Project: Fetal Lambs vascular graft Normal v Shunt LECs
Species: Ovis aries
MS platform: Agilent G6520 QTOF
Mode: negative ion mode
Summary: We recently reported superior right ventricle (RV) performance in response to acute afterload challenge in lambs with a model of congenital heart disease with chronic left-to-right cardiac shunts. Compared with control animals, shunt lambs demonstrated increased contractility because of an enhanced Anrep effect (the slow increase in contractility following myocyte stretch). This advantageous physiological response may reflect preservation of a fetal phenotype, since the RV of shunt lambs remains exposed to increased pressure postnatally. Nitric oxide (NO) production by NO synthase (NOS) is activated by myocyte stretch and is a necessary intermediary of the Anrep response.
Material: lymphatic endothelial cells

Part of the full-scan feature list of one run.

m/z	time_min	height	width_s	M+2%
1031.979	10.60	1.5e3	17	-
1015.993	10.62	1.5e3	140	-
115.076	10.62	1.2e3	65	-
410.825	10.62	1.2e3	12	-
254.902	10.63	1.3e3	10	-
252.902	10.63	1.0e3	14	-
249.977	10.63	1.0e3	14	-
180.994	10.65	8.2e2	6	-
422.841	10.67	8.6e2	18	-
867.007	10.70	1.2e3	183	-
325.188	10.70	8.4e2	28	-
134.980	10.72	1.3e3	35	-
162.974	10.72	1.3e3	21	-
410.831	10.72	1.0e3	10	-
187.006	10.72	8.4e2	15	-
201.112	10.72	8.2e2	48	-
202.989	10.73	1.5e3	13	-
605.996	10.73	1.4e3	53	-
284.267	10.73	1.2e3	82	-
1033.986	10.73	1.1e3	70	-
249.974	10.73	1.0e3	9	-
412.820	10.75	1.2e3	21	-
194.938	10.75	1.2e3	7	-
282.252	10.78	1.6e3	41	-
997.014	10.78	8.9e2	57	-
691.974	10.80	1.1e3	48	-
424.838	10.80	9.9e2	47	-
780.025	10.80	9.2e2	27	-
178.866	10.82	8.1e2	9	-
233.045	10.83	1.6e3	34	-
252.906	10.83	9.9e2	9	-
414.815	10.83	9.8e2	32	-
173.958	10.85	9.8e2	25	-
202.992	10.87	1.2e3	10	-
163.020	10.87	1.1e3	22	-
325.182	10.88	8.9e2	23	-
1031.980	10.90	1.6e3	215	-
177.038	10.90	8.4e2	20	-
227.202	10.92	1.3e3	35	-
247.057	10.93	1.0e3	16	-
410.828	10.95	1.1e3	13	-
194.934	10.95	1.1e3	8	-
202.987	10.97	1.5e3	22	-
162.977	10.97	1.4e3	21	-
394.847	10.97	1.2e3	9	-
256.898	10.97	1.0e3	42	-
264.930	10.97	1.0e3	19	-
420.845	10.97	9.0e2	13	-
398.815	10.98	9.0e2	29	-
149.005	10.98	8.2e2	29	-
194.939	11.00	1.5e3	10	-
199.172	11.00	1.2e3	8	-
422.846	11.00	1.1e3	26	-
182.962	11.00	9.6e2	13	-
235.180	11.00	9.4e2	51	-
232.926	11.05	1.4e3	17	-
198.964	11.05	9.1e2	11	-
408.832	11.07	1.3e3	26	-
394.844	11.07	1.0e3	19	-
412.814	11.07	1.0e3	4	-
325.187	11.12	8.2e2	5	-
182.967	11.13	8.9e2	9	-
198.966	11.13	8.9e2	17	-
881.031	11.15	1.2e3	9	-
262.927	11.17	9.3e2	9	-
129.091	11.17	9.2e2	121	-
202.991	11.18	1.2e3	12	-
252.900	11.18	8.4e2	7	-
282.250	11.20	1.2e3	10	-
969.005	11.20	1.1e3	120	-
164.989	11.20	8.7e2	12	-
280.990	11.22	9.2e2	9	-
194.988	11.22	8.3e2	13	-
247.057	11.22	8.2e2	9	-
420.848	11.25	8.9e2	15	-
177.036	11.25	8.3e2	6	-
414.815	11.27	9.6e2	17	-
398.807	11.27	9.2e2	5	-
121.030	11.28	1.3e3	25	-
424.841	11.28	8.3e2	18	-
410.828	11.32	1.4e3	19	-
412.820	11.35	1.4e3	58	-
164.983	11.35	9.7e2	11	-
416.843	11.35	9.0e2	11	-
138.942	11.37	1.5e3	125	-
199.170	11.40	1.2e3	89	-
352.858	11.40	8.5e2	20	-
178.863	11.42	9.1e2	30	-
182.965	11.42	8.9e2	11	-
254.958	11.43	9.5e2	63	-
422.840	11.47	1.0e3	23	-
300.990	11.48	8.9e2	68	-
194.936	11.50	1.3e3	36	-
198.965	11.50	1.2e3	40	-
202.990	11.53	1.6e3	30	-
252.903	11.57	1.1e3	39	-
310.879	11.57	8.9e2	36	-
352.858	11.57	8.8e2	27	-
256.907	11.57	8.8e2	10	-
204.912	11.58	1.4e3	56	-
